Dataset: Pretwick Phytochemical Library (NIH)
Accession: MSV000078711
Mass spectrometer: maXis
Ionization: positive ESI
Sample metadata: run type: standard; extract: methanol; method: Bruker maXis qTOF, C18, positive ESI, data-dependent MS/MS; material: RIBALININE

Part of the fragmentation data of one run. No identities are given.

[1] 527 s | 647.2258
mz 121.0148 intens 47, mz 129.8721 intens 52, mz 132.9843 intens 63, mz 139.0445 intens 52, mz 172.1142 intens 54, mz 226.9534 intens 45, mz 294.1990 intens 48, mz 357.1608 intens 53, mz 371.1674 intens 62, mz 405.1905 intens 45, mz 423.1868 intens 62, mz 465.3100 intens 53, mz 517.3225 intens 59, mz 535.3232 intens 100, mz 536.3223 intens 83, mz 537.3284 intens 45, mz 554.4188 intens 66, mz 603.4084 intens 60, mz 604.4165 intens 57, mz 611.4211 intens 52, mz 642.9246 intens 54, mz 645.3897 intens 54

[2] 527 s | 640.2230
mz 121.0112 intens 84, mz 135.0788 intens 83, mz 136.8914 intens 60, mz 137.0094 intens 67, mz 158.9723 intens 87, mz 171.0172 intens 99, mz 172.0175 intens 66, mz 265.9656 intens 83, mz 283.2740 intens 100, mz 356.7247 intens 63, mz 392.2567 intens 61, mz 412.2377 intens 63, mz 440.1576 intens 64, mz 441.3275 intens 61, mz 487.3357 intens 77, mz 509.2821 intens 84, mz 606.3823 intens 83, mz 619.5535 intens 63, mz 625.5971 intens 64, mz 636.5365 intens 90, mz 638.3153 intens 60, mz 638.6724 intens 66

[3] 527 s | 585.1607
mz 107.9636 intens 86, mz 107.9822 intens 77, mz 158.9757 intens 100, mz 226.9550 intens 79, mz 261.1223 intens 95, mz 296.1686 intens 79, mz 309.9857 intens 66, mz 313.1871 intens 70, mz 314.1873 intens 59, mz 315.1123 intens 55, mz 315.1865 intens 64, mz 327.2607 intens 77, mz 345.1519 intens 70, mz 421.1497 intens 57, mz 451.1234 intens 68, mz 507.3930 intens 62, mz 541.3516 intens 75, mz 554.3766 intens 57, mz 581.8942 intens 79, mz 582.3456 intens 70, mz 582.9029 intens 87, mz 583.3594 intens 57

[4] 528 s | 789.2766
mz 122.0955 intens 100, mz 123.0976 intens 41, mz 124.0861 intens 28, mz 125.1117 intens 17, mz 130.1594 intens 83, mz 147.0804 intens 16, mz 158.9669 intens 20, mz 159.0798 intens 16, mz 207.1027 intens 21, mz 208.1067 intens 27, mz 217.0905 intens 31, mz 226.9503 intens 16, mz 235.0937 intens 31, mz 243.9353 intens 16, mz 251.0909 intens 17, mz 279.0849 intens 62, mz 505.2710 intens 43, mz 617.4065 intens 23, mz 618.3972 intens 21, mz 673.4479 intens 18, mz 729.5277 intens 24, mz 730.5358 intens 16

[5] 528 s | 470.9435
mz 116.0527 intens 86, mz 117.0457 intens 23, mz 129.9915 intens 32, mz 149.0469 intens 29, mz 158.9623 intens 21, mz 172.1153 intens 100, mz 173.1204 intens 36, mz 174.1174 intens 22, mz 197.9757 intens 27, mz 206.0773 intens 29, mz 208.0792 intens 19, mz 231.1418 intens 23, mz 240.1698 intens 24, mz 260.1488 intens 32, mz 268.0242 intens 21, mz 286.0327 intens 23, mz 288.0356 intens 22, mz 295.0291 intens 20, mz 298.0108 intens 24, mz 315.2148 intens 20, mz 360.2254 intens 19, mz 469.3824 intens 23

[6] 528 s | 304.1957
mz 130.0695 intens 17, mz 185.1192 intens 17, mz 212.2384 intens 100, mz 213.2435 intens 22, mz 233.0855 intens 19, mz 252.1600 intens 15, mz 286.1573 intens 17, mz 302.1584 intens 20

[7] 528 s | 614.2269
mz 129.9865 intens 48, mz 152.0408 intens 46, mz 183.0642 intens 44, mz 217.1125 intens 51, mz 221.0866 intens 40, mz 226.8261 intens 41, mz 239.0515 intens 47, mz 240.9601 intens 38, mz 258.9688 intens 47, mz 297.9112 intens 39, mz 390.1896 intens 100, mz 464.9195 intens 92, mz 500.1607 intens 39, mz 502.3192 intens 90, mz 503.3134 intens 85, mz 541.9074 intens 40, mz 544.2543 intens 38, mz 574.3190 intens 50, mz 582.7684 intens 43, mz 611.5491 intens 50, mz 611.8982 intens 41, mz 612.4402 intens 82

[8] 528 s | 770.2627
mz 108.0815 intens 100, mz 109.0782 intens 33, mz 135.0834 intens 15, mz 158.9664 intens 21, mz 189.0884 intens 12, mz 197.0079 intens 22, mz 205.0813 intens 13, mz 207.1472 intens 16, mz 226.9520 intens 46, mz 235.1014 intens 12, mz 240.1729 intens 12, mz 335.2169 intens 19, mz 336.2286 intens 16, mz 347.1923 intens 12, mz 357.2286 intens 13, mz 379.2247 intens 17, mz 391.2812 intens 19, mz 460.2066 intens 13, mz 576.4459 intens 12, mz 685.4345 intens 33, mz 686.4323 intens 24, mz 766.7338 intens 12

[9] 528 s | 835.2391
mz 116.9660 intens 6, mz 117.1038 intens 5, mz 123.9975 intens 6, mz 137.0917 intens 5, mz 158.9641 intens 9, mz 171.0639 intens 6, mz 172.1101 intens 17, mz 173.0789 intens 100, mz 174.0763 intens 9, mz 175.1220 intens 23, mz 176.1454 intens 12, mz 178.1641 intens 5, mz 226.9488 intens 14, mz 243.9475 intens 5, mz 249.0780 intens 6, mz 357.0744 intens 5, mz 419.1360 intens 5, mz 428.2223 intens 5, mz 685.4268 intens 7, mz 831.5954 intens 18, mz 832.5941 intens 8, mz 833.6237 intens 11

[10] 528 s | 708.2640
mz 135.1274 intens 24, mz 207.1042 intens 24, mz 226.9552 intens 22, mz 233.1007 intens 24, mz 237.1474 intens 22, mz 265.9851 intens 25, mz 268.9601 intens 22, mz 363.1589 intens 23, mz 383.1328 intens 39, mz 437.2438 intens 22, mz 439.2070 intens 55, mz 495.2614 intens 100, mz 496.2640 intens 21, mz 551.3245 intens 41, mz 551.6714 intens 21, mz 552.3265 intens 25, mz 552.4009 intens 27, mz 594.4055 intens 24, mz 607.3870 intens 28, mz 668.4719 intens 25, mz 689.2032 intens 31, mz 705.3882 intens 25

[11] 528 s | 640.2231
mz 108.0733 intens 54, mz 129.9901 intens 58, mz 133.0876 intens 60, mz 173.1497 intens 79, mz 177.0951 intens 54, mz 235.0709 intens 58, mz 277.1325 intens 49, mz 284.2560 intens 54, mz 297.2794 intens 54, mz 311.2963 intens 50, mz 329.0995 intens 47, mz 341.1591 intens 49, mz 356.1986 intens 53, mz 369.8917 intens 56, mz 371.1609 intens 100, mz 386.1941 intens 60, mz 391.3506 intens 64, mz 413.2729 intens 47, mz 547.3976 intens 64, mz 598.9020 intens 53, mz 612.9133 intens 49, mz 637.5156 intens 54

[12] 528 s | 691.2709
mz 162.9950 intens 11, mz 252.8685 intens 10, mz 289.1142 intens 11, mz 362.7001 intens 11, mz 383.1922 intens 11, mz 393.1875 intens 11, mz 403.2436 intens 11, mz 422.1195 intens 11, mz 424.3104 intens 11, mz 495.2618 intens 11, mz 541.3146 intens 15, mz 551.3422 intens 12, mz 577.3688 intens 22, mz 579.3912 intens 15, mz 668.3231 intens 12, mz 677.5696 intens 11, mz 687.4412 intens 100, mz 687.5294 intens 17, mz 687.7827 intens 11, mz 687.9654 intens 12, mz 688.4424 intens 43, mz 689.5030 intens 28

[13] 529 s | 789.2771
mz 122.0961 intens 81, mz 124.0888 intens 42, mz 130.1574 intens 66, mz 187.0783 intens 39, mz 189.0939 intens 47, mz 207.0982 intens 46, mz 226.9524 intens 43, mz 233.0815 intens 54, mz 235.1026 intens 47, mz 251.0920 intens 35, mz 277.1560 intens 48, mz 279.0876 intens 100, mz 297.0987 intens 60, mz 495.2473 intens 36, mz 505.2773 intens 77, mz 565.2971 intens 42, mz 617.4059 intens 52, mz 677.4252 intens 52, mz 729.5333 intens 79, mz 730.5292 intens 43, mz 786.5833 intens 41, mz 787.5699 intens 52

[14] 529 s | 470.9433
mz 116.0514 intens 39, mz 117.0544 intens 8, mz 122.0968 intens 8, mz 129.0570 intens 8, mz 135.1136 intens 7, mz 139.9214 intens 8, mz 151.0731 intens 7, mz 153.9389 intens 9, mz 166.0355 intens 7, mz 172.1160 intens 100, mz 172.1535 intens 7, mz 173.1193 intens 24, mz 200.0592 intens 7, mz 210.0824 intens 7, mz 286.0368 intens 10, mz 293.0228 intens 7, mz 365.2635 intens 7, mz 423.4340 intens 8, mz 426.6715 intens 9, mz 433.9253 intens 7, mz 468.2906 intens 7, mz 469.3859 intens 7

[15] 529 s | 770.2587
mz 108.0817 intens 100, mz 109.0814 intens 23, mz 147.8927 intens 19, mz 158.9655 intens 28, mz 194.1302 intens 27, mz 194.9936 intens 16, mz 197.9787 intens 21, mz 199.9832 intens 15, mz 209.1114 intens 19, mz 218.2286 intens 15, mz 226.9526 intens 60, mz 315.1445 intens 16, mz 335.2119 intens 22, mz 391.2644 intens 26, mz 397.3268 intens 18, mz 438.2853 intens 16, mz 439.2817 intens 16, mz 531.3134 intens 17, mz 685.4409 intens 23, mz 686.4166 intens 17, mz 701.4109 intens 16, mz 767.6406 intens 25

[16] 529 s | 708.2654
mz 173.0975 intens 32, mz 175.1407 intens 35, mz 177.0873 intens 29, mz 216.9222 intens 30, mz 239.1256 intens 31, mz 327.0739 intens 34, mz 383.1346 intens 29, mz 439.1987 intens 61, mz 495.2592 intens 100, mz 496.2781 intens 47, mz 548.3812 intens 33, mz 551.3286 intens 61, mz 552.3326 intens 54, mz 581.3656 intens 34, mz 593.3872 intens 31, mz 603.4263 intens 30, mz 607.3860 intens 35, mz 663.4363 intens 55, mz 687.4338 intens 31, mz 705.4834 intens 33, mz 705.8298 intens 31, mz 706.5112 intens 50

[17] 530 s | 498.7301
mz 120.9865 intens 51, mz 123.0421 intens 54, mz 129.9902 intens 49, mz 156.1371 intens 40, mz 158.9623 intens 100, mz 172.1185 intens 59, mz 200.2366 intens 48, mz 231.1693 intens 39, mz 236.0242 intens 39, mz 237.2090 intens 45, mz 252.8787 intens 46, mz 308.0932 intens 57, mz 371.1756 intens 38, mz 390.2729 intens 50, mz 410.9017 intens 63, mz 411.1761 intens 44, mz 443.2493 intens 37, mz 462.3787 intens 39, mz 495.5721 intens 77, mz 496.3353 intens 63, mz 496.7442 intens 55, mz 496.8342 intens 66

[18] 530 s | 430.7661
mz 108.0300 intens 40, mz 132.0931 intens 45, mz 148.1034 intens 28, mz 149.0301 intens 42, mz 158.9657 intens 89, mz 159.9703 intens 41, mz 162.0513 intens 30, mz 172.1143 intens 43, mz 184.9759 intens 30, mz 199.0106 intens 28, mz 211.2292 intens 5, mz 216.9134 intens 35, mz 224.0621 intens 15, mz 309.2717 intens 42, mz 311.2941 intens 100, mz 312.3032 intens 73, mz 323.8245 intens 29, mz 388.2232 intens 16, mz 404.3318 intens 37

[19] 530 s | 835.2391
mz 158.9600 intens 12, mz 170.1004 intens 8, mz 172.0151 intens 7, mz 172.1108 intens 28, mz 173.0794 intens 100, mz 173.9863 intens 8, mz 174.0823 intens 7, mz 174.1305 intens 8, mz 174.1623 intens 8, mz 175.0380 intens 7, mz 176.1461 intens 7, mz 226.9520 intens 18, mz 392.2872 intens 9, mz 399.4482 intens 7, mz 645.4107 intens 8, mz 661.4772 intens 9, mz 685.4406 intens 8, mz 686.4531 intens 8, mz 815.7773 intens 9, mz 831.5966 intens 9, mz 832.6131 intens 7, mz 833.6185 intens 18

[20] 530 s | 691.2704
mz 151.0780 intens 21, mz 162.1299 intens 22, mz 235.1383 intens 23, mz 242.0057 intens 17, mz 265.9519 intens 24, mz 284.8192 intens 22, mz 311.3015 intens 21, mz 335.1135 intens 18, mz 339.3128 intens 19, mz 358.3094 intens 18, mz 407.2466 intens 18, mz 432.2065 intens 20, mz 439.2078 intens 19, mz 535.6160 intens 20, mz 577.3755 intens 25, mz 579.3859 intens 27, mz 621.4381 intens 22, mz 622.4135 intens 27, mz 667.4181 intens 18, mz 687.4381 intens 100, mz 688.4492 intens 66, mz 689.5026 intens 90

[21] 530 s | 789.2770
mz 122.0958 intens 85, mz 123.0955 intens 31, mz 130.1582 intens 45, mz 161.0960 intens 33, mz 189.0906 intens 28, mz 207.1022 intens 89, mz 215.0692 intens 33, mz 226.9521 intens 29, mz 233.0805 intens 48, mz 261.0753 intens 40, mz 279.0857 intens 100, mz 297.0949 intens 47, mz 505.2703 intens 38, mz 506.2753 intens 30, mz 562.3438 intens 35, mz 617.4028 intens 70, mz 675.4587 intens 34, mz 677.4219 intens 43, mz 729.5262 intens 48, mz 730.5287 intens 34, mz 786.5903 intens 33, mz 787.5854 intens 34

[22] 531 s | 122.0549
mz 106.0652 intens 87, mz 106.8910 intens 16, mz 107.0744 intens 100, mz 108.0796 intens 48, mz 120.0840 intens 48

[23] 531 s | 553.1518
mz 99.9933 intens 20, mz 123.0817 intens 15, mz 181.0521 intens 32, mz 280.9827 intens 16, mz 293.0430 intens 16, mz 296.3298 intens 15, mz 299.3550 intens 17, mz 311.3013 intens 16, mz 325.1938 intens 16, mz 328.1436 intens 18, mz 369.2108 intens 20, mz 441.2089 intens 23, mz 441.2384 intens 22, mz 497.2784 intens 100, mz 498.2836 intens 72, mz 498.3199 intens 17, mz 502.2016 intens 18, mz 549.3461 intens 16, mz 550.6288 intens 93, mz 551.3193 intens 22, mz 551.3664 intens 26, mz 551.6283 intens 62

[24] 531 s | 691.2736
mz 122.0945 intens 23, mz 217.1097 intens 22, mz 220.9092 intens 23, mz 267.1778 intens 35, mz 286.9120 intens 23, mz 325.1580 intens 22, mz 327.2249 intens 23, mz 331.1573 intens 24, mz 357.1460 intens 23, mz 423.2822 intens 23, mz 465.2394 intens 26, mz 467.2601 intens 45, mz 495.2562 intens 27, mz 537.4731 intens 24, mz 577.3625 intens 36, mz 577.3865 intens 27, mz 579.3942 intens 41, mz 585.3323 intens 23, mz 656.3882 intens 23, mz 687.4421 intens 76, mz 688.4391 intens 59, mz 689.4927 intens 100

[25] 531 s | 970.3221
mz 226.9508 intens 82, mz 248.1278 intens 49, mz 259.0920 intens 57, mz 265.9580 intens 54, mz 289.1109 intens 54, mz 305.1736 intens 66, mz 309.1321 intens 100, mz 346.1697 intens 47, mz 354.1698 intens 89, mz 355.1766 intens 56, mz 359.2931 intens 56, mz 362.9164 intens 53, mz 362.9429 intens 66, mz 373.1875 intens 44, mz 382.1723 intens 56, mz 418.1782 intens 64, mz 801.5843 intens 50, mz 911.6053 intens 45, mz 911.6901 intens 48, mz 913.6608 intens 73, mz 914.6747 intens 62, mz 968.7068 intens 53

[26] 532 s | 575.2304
mz 129.9901 intens 20, mz 157.0883 intens 19, mz 170.0913 intens 19, mz 194.8294 intens 19, mz 226.9549 intens 19, mz 228.1438 intens 21, mz 333.1743 intens 20, mz 335.0912 intens 21, mz 336.8934 intens 19, mz 344.8376 intens 21, mz 351.1727 intens 29, mz 413.2768 intens 18, mz 415.2010 intens 19, mz 459.3828 intens 19, mz 463.3055 intens 100, mz 464.3043 intens 59, mz 482.5365 intens 21, mz 540.3425 intens 22, mz 571.7081 intens 26, mz 572.3459 intens 19, mz 573.4014 intens 47, mz 573.4435 intens 56

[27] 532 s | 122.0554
mz 105.0593 intens 23, mz 106.0661 intens 100, mz 107.0713 intens 68, mz 108.0629 intens 33

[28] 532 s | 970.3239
mz 226.9503 intens 63, mz 243.9397 intens 27, mz 261.1142 intens 32, mz 305.0958 intens 49, mz 308.1579 intens 27, mz 309.1296 intens 64, mz 326.1718 intens 37, mz 333.1019 intens 33, mz 351.1026 intens 38, mz 418.1897 intens 29, mz 433.2537 intens 29, mz 618.3934 intens 26, mz 689.4171 intens 30, mz 728.4587 intens 27, mz 801.5609 intens 34, mz 861.5620 intens 32, mz 910.5952 intens 31, mz 910.6393 intens 100, mz 911.6635 intens 37, mz 912.6599 intens 43, mz 913.6954 intens 40, mz 968.6994 intens 29

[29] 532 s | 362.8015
mz 119.0871 intens 50, mz 158.9678 intens 100, mz 159.9626 intens 49, mz 168.7985 intens 40, mz 329.1681 intens 19, mz 349.1829 intens 63, mz 360.1007 intens 39, mz 360.3538 intens 34

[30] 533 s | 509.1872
mz 116.0551 intens 37, mz 139.0750 intens 42, mz 170.0939 intens 37, mz 172.1194 intens 33, mz 184.8268 intens 37, mz 205.1611 intens 28, mz 215.2163 intens 28, mz 231.0540 intens 29, mz 231.1448 intens 46, mz 257.0729 intens 48, mz 286.0360 intens 34, mz 298.1620 intens 32, mz 316.7998 intens 36, mz 371.1643 intens 69, mz 407.7563 intens 33, mz 425.1840 intens 31, mz 441.3066 intens 29, mz 471.0980 intens 37, mz 489.3324 intens 37, mz 506.3495 intens 69, mz 507.3329 intens 100, mz 507.4243 intens 31

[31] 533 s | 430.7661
mz 117.8394 intens 27, mz 156.9886 intens 23, mz 158.9659 intens 59, mz 182.8945 intens 20, mz 184.8837 intens 18, mz 218.1960 intens 11, mz 260.0460 intens 23, mz 265.9688 intens 18, mz 275.1543 intens 21, mz 298.3166 intens 17, mz 309.2888 intens 11, mz 310.2871 intens 12, mz 311.2897 intens 100, mz 312.2923 intens 19, mz 313.1087 intens 4, mz 323.7882 intens 4, mz 371.1598 intens 17, mz 387.1607 intens 14, mz 428.3499 intens 13, mz 429.0793 intens 12

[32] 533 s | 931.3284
mz 196.7901 intens 34, mz 233.1158 intens 37, mz 244.0998 intens 35, mz 259.0934 intens 46, mz 260.1163 intens 41, mz 269.0841 intens 36, mz 287.0939 intens 52, mz 305.0980 intens 46, mz 306.1075 intens 44, mz 311.2941 intens 35, mz 323.1124 intens 100, mz 324.1125 intens 43, mz 362.1588 intens 33, mz 699.5137 intens 40, mz 701.8107 intens 36, mz 711.0945 intens 35, mz 759.4993 intens 50, mz 871.6129 intens 65, mz 928.6831 intens 92, mz 928.9410 intens 35, mz 929.5983 intens 73, mz 929.6865 intens 58

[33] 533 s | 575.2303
mz 126.0203 intens 7, mz 128.9597 intens 7, mz 129.9833 intens 8, mz 207.1071 intens 8, mz 216.9249 intens 7, mz 239.0669 intens 9, mz 266.8883 intens 7, mz 274.0136 intens 7, mz 301.2148 intens 8, mz 321.3148 intens 9, mz 352.1886 intens 8, mz 371.1599 intens 13, mz 461.8794 intens 8, mz 463.2972 intens 100, mz 464.3063 intens 26, mz 465.3090 intens 9, mz 493.7187 intens 7, mz 513.8514 intens 9, mz 516.6524 intens 8, mz 531.8497 intens 8, mz 552.4665 intens 7, mz 573.4120 intens 14

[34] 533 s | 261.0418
mz 107.9637 intens 63, mz 177.1110 intens 100, mz 206.0830 intens 86, mz 220.1053 intens 61, mz 227.0600 intens 73, mz 231.0905 intens 88, mz 245.1102 intens 51, mz 247.1255 intens 63, mz 248.1309 intens 75, mz 259.1963 intens 76

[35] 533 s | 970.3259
mz 158.9724 intens 58, mz 226.9510 intens 47, mz 259.1012 intens 54, mz 287.1750 intens 41, mz 305.1011 intens 64, mz 326.1754 intens 72, mz 328.1940 intens 41, mz 351.1059 intens 53, mz 354.1707 intens 91, mz 364.1686 intens 41, mz 372.1804 intens 65, mz 377.1710 intens 41, mz 400.1823 intens 100, mz 401.2438 intens 43, mz 418.1802 intens 75, mz 801.5518 intens 98, mz 802.5367 intens 65, mz 854.5872 intens 48, mz 889.7080 intens 45, mz 910.6269 intens 66, mz 911.6309 intens 42, mz 913.6732 intens 77

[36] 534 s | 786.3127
mz 122.0961 intens 50, mz 123.0992 intens 24, mz 158.9640 intens 41, mz 161.0972 intens 21, mz 189.0897 intens 39, mz 207.1025 intens 59, mz 217.0828 intens 21, mz 226.9527 intens 32, mz 251.0921 intens 29, mz 261.0770 intens 35, mz 279.0857 intens 100, mz 297.0973 intens 48, mz 311.9267 intens 23, mz 353.1591 intens 36, mz 505.2727 intens 30, mz 562.3397 intens 34, mz 565.2980 intens 34, mz 617.4041 intens 49, mz 618.4026 intens 26, mz 674.4544 intens 24, mz 729.5280 intens 77, mz 784.1907 intens 25

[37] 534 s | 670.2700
mz 116.9703 intens 25, mz 123.1060 intens 25, mz 226.9546 intens 33, mz 265.9667 intens 40, mz 283.2568 intens 49, mz 283.2893 intens 26, mz 284.2689 intens 28, mz 300.2621 intens 26, mz 310.8555 intens 33, mz 311.2915 intens 77, mz 312.2974 intens 41, mz 334.1323 intens 27, mz 339.1623 intens 32, mz 446.2469 intens 40, mz 465.2029 intens 26, mz 466.3239 intens 28, mz 558.3748 intens 100, mz 559.3530 intens 38, mz 604.4187 intens 26, mz 618.5385 intens 27, mz 656.9083 intens 26, mz 667.7981 intens 26

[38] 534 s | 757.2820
mz 122.0923 intens 36, mz 205.0500 intens 35, mz 205.0785 intens 39, mz 209.0824 intens 33, mz 226.7452 intens 47, mz 226.9497 intens 100, mz 265.9645 intens 65, mz 267.9949 intens 33, mz 274.1471 intens 35, mz 281.9309 intens 38, mz 305.1620 intens 39, mz 313.1828 intens 33, mz 324.2039 intens 35, mz 359.3119 intens 46, mz 381.2856 intens 33, mz 441.0602 intens 39, mz 472.2626 intens 39, mz 584.3932 intens 35, mz 644.3923 intens 39, mz 673.5244 intens 43, mz 692.5067 intens 54, mz 696.5070 intens 64

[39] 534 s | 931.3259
mz 189.0529 intens 37, mz 226.9503 intens 56, mz 241.0918 intens 40, mz 249.1098 intens 54, mz 262.1171 intens 36, mz 277.1051 intens 69, mz 278.1118 intens 39, mz 282.9544 intens 37, mz 288.1033 intens 46, mz 288.1539 intens 38, mz 303.1626 intens 37, mz 305.0986 intens 80, mz 306.1049 intens 68, mz 323.1123 intens 83, mz 450.2447 intens 43, mz 811.6094 intens 40, mz 868.6686 intens 60, mz 871.6379 intens 78, mz 928.5956 intens 36, mz 928.6749 intens 100, mz 929.6259 intens 70, mz 929.6789 intens 58

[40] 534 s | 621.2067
mz 130.9927 intens 45, mz 213.0234 intens 53, mz 233.9189 intens 55, mz 240.8891 intens 49, mz 283.2726 intens 47, mz 305.9308 intens 44, mz 311.2996 intens 50, mz 321.9002 intens 60, mz 338.3417 intens 84, mz 340.3692 intens 47, mz 360.1726 intens 65, mz 375.2278 intens 48, mz 399.2251 intens 52, mz 445.1491 intens 45, mz 533.3425 intens 50, mz 607.0050 intens 47, mz 617.4401 intens 48, mz 618.3667 intens 48, mz 618.4711 intens 57, mz 619.4010 intens 74, mz 619.5001 intens 100, mz 619.6082 intens 50

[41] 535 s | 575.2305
mz 122.1054 intens 6, mz 129.9945 intens 6, mz 149.0201 intens 7, mz 153.0534 intens 7, mz 191.0640 intens 6, mz 216.9277 intens 6, mz 232.1595 intens 7, mz 239.0543 intens 13, mz 249.1318 intens 8, mz 318.3674 intens 6, mz 351.1793 intens 21, mz 352.1793 intens 8, mz 420.1918 intens 6, mz 457.3161 intens 7, mz 463.3000 intens 100, mz 464.3050 intens 24, mz 533.3697 intens 7, mz 536.8780 intens 7, mz 546.4431 intens 9, mz 549.0004 intens 8, mz 570.3334 intens 8, mz 571.5746 intens 8

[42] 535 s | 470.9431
mz 116.0532 intens 92, mz 123.0485 intens 12, mz 128.1382 intens 10, mz 129.9866 intens 25, mz 171.9653 intens 8, mz 172.0928 intens 16, mz 172.1154 intens 100, mz 173.1177 intens 11, mz 174.1137 intens 23, mz 184.8782 intens 12, mz 189.0199 intens 9, mz 200.9551 intens 13, mz 212.1584 intens 12, mz 218.0724 intens 15, mz 247.9113 intens 14, mz 268.0273 intens 10, mz 286.0359 intens 27, mz 301.1281 intens 14, mz 311.2870 intens 12, mz 329.1788 intens 9, mz 410.2678 intens 10, mz 469.3126 intens 19

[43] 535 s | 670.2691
mz 107.9698 intens 41, mz 122.0174 intens 45, mz 129.9912 intens 38, mz 138.9787 intens 52, mz 200.1011 intens 38, mz 212.1584 intens 41, mz 243.9350 intens 62, mz 261.0547 intens 41, mz 274.1551 intens 46, mz 283.2653 intens 83, mz 284.2614 intens 44, mz 311.1325 intens 38, mz 311.2949 intens 97, mz 334.1269 intens 57, mz 379.1159 intens 41, mz 384.3886 intens 42, mz 441.1685 intens 40, mz 446.2503 intens 100, mz 447.2451 intens 64, mz 558.3700 intens 78, mz 559.3720 intens 92, mz 560.3767 intens 47

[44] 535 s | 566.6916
mz 129.9877 intens 22, mz 158.9659 intens 100, mz 169.0442 intens 22, mz 174.1331 intens 27, mz 181.0554 intens 24, mz 226.9507 intens 75, mz 227.9544 intens 27, mz 229.0585 intens 22, mz 258.9174 intens 28, mz 287.1579 intens 21, mz 296.3192 intens 30, mz 298.3440 intens 30, mz 299.2178 intens 24, mz 410.2678 intens 25, mz 424.3184 intens 27, mz 483.5905 intens 24, mz 527.3790 intens 23, mz 532.3406 intens 23, mz 552.4614 intens 24, mz 563.3746 intens 55, mz 564.3773 intens 52, mz 564.6464 intens 27

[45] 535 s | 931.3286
mz 177.0923 intens 30, mz 241.0786 intens 29, mz 259.1005 intens 50, mz 270.0905 intens 34, mz 288.0909 intens 35, mz 305.1060 intens 41, mz 323.1122 intens 52, mz 324.1065 intens 37, mz 324.3255 intens 31, mz 329.2329 intens 32, mz 369.8877 intens 31, mz 699.4647 intens 29, mz 759.4969 intens 33, mz 811.5905 intens 32, mz 845.5746 intens 32, mz 869.6341 intens 35, mz 871.6193 intens 31, mz 928.6041 intens 38, mz 928.6810 intens 87, mz 929.2325 intens 32, mz 929.6615 intens 41, mz 929.7007 intens 100

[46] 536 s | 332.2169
mz 119.0892 intens 100, mz 148.1176 intens 25, mz 170.0912 intens 46, mz 177.0129 intens 43, mz 218.1018 intens 37, mz 240.2686 intens 41, mz 241.2590 intens 57, mz 242.8420 intens 18, mz 247.0972 intens 34, mz 260.0780 intens 36, mz 274.0892 intens 42, mz 288.1301 intens 34, mz 317.0796 intens 26, mz 318.1969 intens 37

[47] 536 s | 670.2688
mz 137.0077 intens 33, mz 158.9646 intens 24, mz 226.9495 intens 23, mz 250.1348 intens 28, mz 276.0432 intens 26, mz 284.2792 intens 27, mz 285.1848 intens 23, mz 311.2958 intens 87, mz 311.9157 intens 22, mz 312.2907 intens 24, mz 328.9619 intens 24, mz 334.1331 intens 38, mz 385.1930 intens 22, mz 429.2521 intens 25, mz 446.2516 intens 44, mz 558.3785 intens 100, mz 559.3809 intens 76, mz 636.3600 intens 24, mz 647.7726 intens 26, mz 655.7601 intens 23, mz 668.4833 intens 23, mz 668.6271 intens 24

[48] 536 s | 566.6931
mz 125.0546 intens 23, mz 148.9325 intens 34, mz 150.1251 intens 27, mz 156.9510 intens 26, mz 158.9614 intens 28, mz 181.9428 intens 25, mz 184.8889 intens 26, mz 192.8590 intens 40, mz 226.9524 intens 68, mz 298.3060 intens 24, mz 328.0818 intens 23, mz 358.1654 intens 28, mz 371.1695 intens 39, mz 375.2426 intens 25, mz 396.2159 intens 23, mz 433.2571 intens 24, mz 469.3324 intens 24, mz 501.4428 intens 29, mz 532.3356 intens 28, mz 563.3745 intens 100, mz 563.7548 intens 23, mz 564.3748 intens 57

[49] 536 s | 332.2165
mz 106.1062 intens 15, mz 112.8949 intens 13, mz 147.1068 intens 17, mz 171.1049 intens 10, mz 216.0607 intens 6, mz 221.0893 intens 26, mz 226.0681 intens 36, mz 231.0478 intens 4, mz 240.2746 intens 100, mz 240.7652 intens 14, mz 241.2688 intens 15, mz 241.7792 intens 9, mz 267.1318 intens 31, mz 268.7151 intens 34, mz 274.0923 intens 27, mz 275.1643 intens 33, mz 302.0716 intens 14, mz 302.1754 intens 36, mz 317.0652 intens 34

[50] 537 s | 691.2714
mz 129.9809 intens 15, mz 153.0854 intens 14, mz 158.9646 intens 19, mz 160.9709 intens 18, mz 164.0128 intens 15, mz 195.9949 intens 14, mz 251.0863 intens 15, mz 253.0074 intens 18, mz 338.0301 intens 16, mz 353.1468 intens 17, mz 360.0361 intens 19, mz 403.2527 intens 18, mz 412.3908 intens 14, mz 439.2056 intens 15, mz 465.2397 intens 27, mz 466.2334 intens 15, mz 477.3192 intens 18, mz 505.3009 intens 17, mz 577.3683 intens 40, mz 578.3669 intens 17, mz 605.5242 intens 14, mz 689.4951 intens 100

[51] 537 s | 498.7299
mz 158.9672 intens 65, mz 160.0102 intens 43, mz 160.9684 intens 91, mz 173.1312 intens 93, mz 184.8835 intens 46, mz 198.1463 intens 69, mz 226.9488 intens 70, mz 233.0913 intens 100, mz 249.7760 intens 98, mz 281.0990 intens 48, mz 284.0297 intens 56, mz 285.0234 intens 63, mz 288.1434 intens 76, mz 353.1060 intens 81, mz 372.1570 intens 48, mz 423.2528 intens 80, mz 433.2074 intens 80, mz 496.2818 intens 41, mz 496.5701 intens 65

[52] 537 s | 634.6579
mz 120.9359 intens 43, mz 122.0965 intens 29, mz 123.0793 intens 30, mz 129.9854 intens 32, mz 158.9637 intens 71, mz 159.9851 intens 45, mz 226.9525 intens 100, mz 228.9952 intens 47, mz 243.9317 intens 29, mz 254.7929 intens 35, mz 283.2621 intens 33, mz 284.2612 intens 39, mz 294.9399 intens 43, mz 298.9182 intens 31, mz 433.3317 intens 32, mz 599.9246 intens 31, mz 603.4054 intens 34, mz 631.4388 intens 41, mz 631.4999 intens 50, mz 631.5820 intens 39, mz 631.9395 intens 32, mz 632.6151 intens 34

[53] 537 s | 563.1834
mz 109.1014 intens 21, mz 125.0212 intens 20, mz 158.9641 intens 33, mz 180.0951 intens 18, mz 184.8808 intens 24, mz 215.1197 intens 21, mz 226.0172 intens 22, mz 226.9504 intens 45, mz 227.2040 intens 20, mz 239.2420 intens 22, mz 266.0529 intens 21, mz 298.0689 intens 24, mz 315.1791 intens 18, mz 330.1583 intens 19, mz 330.2121 intens 20, mz 375.2581 intens 18, mz 383.3047 intens 22, mz 482.2431 intens 24, mz 532.8547 intens 21, mz 540.2401 intens 19, mz 561.3508 intens 34, mz 561.3892 intens 100

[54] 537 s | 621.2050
mz 122.1009 intens 42, mz 129.9899 intens 43, mz 226.9529 intens 67, mz 240.1911 intens 30, mz 274.1615 intens 45, mz 297.2894 intens 55, mz 311.2938 intens 68, mz 340.3595 intens 31, mz 394.2296 intens 30, mz 397.2188 intens 30, mz 409.1758 intens 31, mz 429.2975 intens 37, mz 431.3866 intens 32, mz 473.2513 intens 47, mz 582.4026 intens 39, mz 591.9904 intens 41, mz 608.7560 intens 51, mz 617.4293 intens 58, mz 618.4636 intens 34, mz 618.6317 intens 34, mz 619.4343 intens 100, mz 619.4793 intens 83

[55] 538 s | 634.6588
mz 99.9295 intens 19, mz 138.8707 intens 12, mz 158.9646 intens 54, mz 165.8249 intens 17, mz 180.9990 intens 16, mz 197.9754 intens 13, mz 226.9525 intens 100, mz 227.9523 intens 16, mz 259.9174 intens 13, mz 265.9719 intens 12, mz 311.2907 intens 14, mz 315.2462 intens 14, mz 353.9442 intens 15, mz 508.3836 intens 14, mz 521.2990 intens 12, mz 563.3862 intens 14, mz 596.4392 intens 13, mz 598.2195 intens 16, mz 598.3754 intens 13, mz 631.4564 intens 18, mz 631.8994 intens 15, mz 632.4866 intens 14

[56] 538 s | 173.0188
mz 119.0718 intens 26, mz 129.0431 intens 21, mz 131.0609 intens 31, mz 144.0813 intens 21, mz 145.0738 intens 28, mz 146.0850 intens 28, mz 148.9568 intens 28, mz 155.0503 intens 28, mz 156.0770 intens 29, mz 157.0907 intens 30, mz 159.0898 intens 100, mz 160.0991 intens 37, mz 161.1123 intens 32

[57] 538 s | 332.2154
mz 119.0913 intens 61, mz 157.1780 intens 15, mz 189.1073 intens 40, mz 205.8228 intens 33, mz 215.0672 intens 46, mz 240.2687 intens 100, mz 241.2564 intens 32, mz 246.0875 intens 39, mz 247.1377 intens 37, mz 275.0949 intens 27, mz 300.1651 intens 28, mz 302.0750 intens 39, mz 302.1649 intens 38, mz 305.0051 intens 27

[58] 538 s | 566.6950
mz 129.9854 intens 21, mz 158.9630 intens 73, mz 226.8857 intens 18, mz 226.9529 intens 100, mz 227.9529 intens 21, mz 266.2867 intens 18, mz 282.2714 intens 24, mz 298.3335 intens 16, mz 327.3251 intens 19, mz 329.2435 intens 16, mz 346.7099 intens 21, mz 484.5097 intens 16, mz 497.3965 intens 38, mz 501.2913 intens 16, mz 526.3141 intens 16, mz 530.7938 intens 21, mz 563.3770 intens 57, mz 563.5374 intens 21, mz 563.9391 intens 20, mz 564.3785 intens 40, mz 564.5643 intens 22, mz 564.8043 intens 15

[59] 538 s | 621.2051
mz 121.0125 intens 53, mz 142.9388 intens 43, mz 158.8943 intens 42, mz 158.9671 intens 66, mz 209.0821 intens 60, mz 216.9208 intens 100, mz 226.9566 intens 89, mz 245.8066 intens 44, mz 265.9646 intens 69, mz 294.2976 intens 66, mz 298.2888 intens 51, mz 309.9958 intens 44, mz 382.1950 intens 53, mz 486.3953 intens 48, mz 508.3477 intens 44, mz 612.7400 intens 46, mz 618.4240 intens 66, mz 618.9188 intens 83, mz 619.3903 intens 46, mz 619.4362 intens 93, mz 619.5576 intens 50, mz 619.6320 intens 44

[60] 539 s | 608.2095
mz 132.9820 intens 34, mz 158.9642 intens 29, mz 167.0577 intens 30, mz 226.9485 intens 40, mz 255.2319 intens 30, mz 265.9703 intens 34, mz 283.2707 intens 100, mz 316.0565 intens 29, mz 318.9752 intens 35, mz 403.1598 intens 29, mz 460.3348 intens 31, mz 465.7568 intens 44, mz 481.5353 intens 32, mz 492.4238 intens 38, mz 515.3368 intens 29, mz 523.2317 intens 29, mz 565.4392 intens 33, mz 576.4007 intens 45, mz 605.4076 intens 30, mz 605.4401 intens 78, mz 606.3947 intens 29, mz 606.4575 intens 55

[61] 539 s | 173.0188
mz 97.0891 intens 5, mz 104.0499 intens 47, mz 117.0629 intens 41, mz 118.0621 intens 83, mz 118.0772 intens 28, mz 128.0662 intens 28, mz 129.0275 intens 46, mz 131.0770 intens 40, mz 132.0836 intens 45, mz 133.0807 intens 49, mz 141.0536 intens 33, mz 146.0853 intens 100, mz 146.1502 intens 12, mz 147.0949 intens 41, mz 157.0884 intens 34, mz 158.0903 intens 28, mz 159.0865 intens 65, mz 170.9490 intens 21, mz 171.1078 intens 24

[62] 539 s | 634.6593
mz 125.0236 intens 15, mz 157.1084 intens 13, mz 158.9647 intens 63, mz 158.9900 intens 14, mz 166.0610 intens 12, mz 179.8658 intens 20, mz 226.9504 intens 100, mz 247.2444 intens 16, mz 249.0064 intens 11, mz 283.2516 intens 16, mz 293.1281 intens 18, mz 294.9335 intens 13, mz 310.3013 intens 15, mz 351.9817 intens 12, mz 372.1499 intens 14, mz 530.3703 intens 17, mz 563.3890 intens 15, mz 576.4246 intens 11, mz 600.3732 intens 14, mz 603.4161 intens 14, mz 631.4178 intens 20, mz 632.4133 intens 13

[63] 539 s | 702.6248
mz 122.0983 intens 29, mz 123.0398 intens 18, mz 123.9399 intens 18, mz 158.9649 intens 54, mz 226.9517 intens 100, mz 245.1124 intens 47, mz 247.2444 intens 21, mz 304.1533 intens 33, mz 304.2969 intens 20, mz 312.2959 intens 33, mz 320.1529 intens 22, mz 322.1722 intens 21, mz 350.1596 intens 29, mz 585.4430 intens 18, mz 586.5560 intens 19, mz 591.3901 intens 33, mz 669.4561 intens 38, mz 669.9459 intens 27, mz 670.4856 intens 21, mz 698.9982 intens 18, mz 699.4700 intens 18, mz 700.8464 intens 19
